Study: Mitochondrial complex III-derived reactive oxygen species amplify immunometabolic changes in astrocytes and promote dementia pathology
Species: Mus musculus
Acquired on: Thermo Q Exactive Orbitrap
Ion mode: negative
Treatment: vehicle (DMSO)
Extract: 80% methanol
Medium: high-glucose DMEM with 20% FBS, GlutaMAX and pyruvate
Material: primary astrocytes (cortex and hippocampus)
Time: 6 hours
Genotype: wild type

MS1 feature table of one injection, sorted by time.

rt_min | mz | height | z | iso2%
12.67 | 181.072 | 7.7e4 | - | -
12.67 | 618.784 | 6.7e4 | - | -
12.67 | 131.071 | 6.6e4 | - | -
12.67 | 495.866 | 6.2e4 | - | -
12.67 | 198.959 | 5.9e4 | - | -
12.69 | 316.868 | 1.4e5 | - | -
12.69 | 86.025 | 9.1e4 | - | -
12.69 | 260.025 | 7.4e4 | - | -
12.69 | 535.783 | 5.6e4 | - | -
12.69 | 394.846 | 5.4e4 | - | -
12.69 | 162.031 | 4.4e4 | - | -
12.69 | 474.812 | 4.4e4 | - | -
12.71 | 560.139 | 2.2e5 | - | -
12.71 | 279.566 | 1.6e5 | - | -
12.71 | 706.808 | 6.9e4 | - | -
12.71 | 151.051 | 6.5e4 | - | -
12.71 | 169.025 | 4.3e4 | - | -
12.71 | 171.041 | 3.6e4 | - | -
12.71 | 97.976 | 3.1e4 | - | -
12.73 | 138.020 | 2.6e5 | - | -
12.73 | 137.940 | 2.0e5 | - | -
12.73 | 160.061 | 7.3e4 | - | -
12.73 | 98.949 | 7.3e4 | - | -
12.73 | 171.006 | 5.8e4 | - | -
12.73 | 140.994 | 5.4e4 | - | -
12.73 | 308.057 | 5.3e4 | - | -
12.73 | 173.009 | 5.2e4 | - | -
12.73 | 168.043 | 5.2e4 | - | -
12.73 | 99.045 | 4.5e4 | - | -
12.73 | 180.957 | 3.4e4 | - | -
12.75 | 387.092 | 2.2e5 | 1 | -
12.75 | 155.046 | 1.0e5 | - | -
12.75 | 171.066 | 6.1e4 | - | -
12.75 | 339.036 | 5.9e4 | - | -
12.75 | 271.105 | 5.8e4 | - | -
12.75 | 166.051 | 5.5e4 | - | -
12.75 | 155.010 | 5.0e4 | - | -
12.75 | 149.035 | 3.5e4 | - | -
12.75 | 188.056 | 3.2e4 | - | -
12.78 | 294.872 | 7.2e4 | - | -
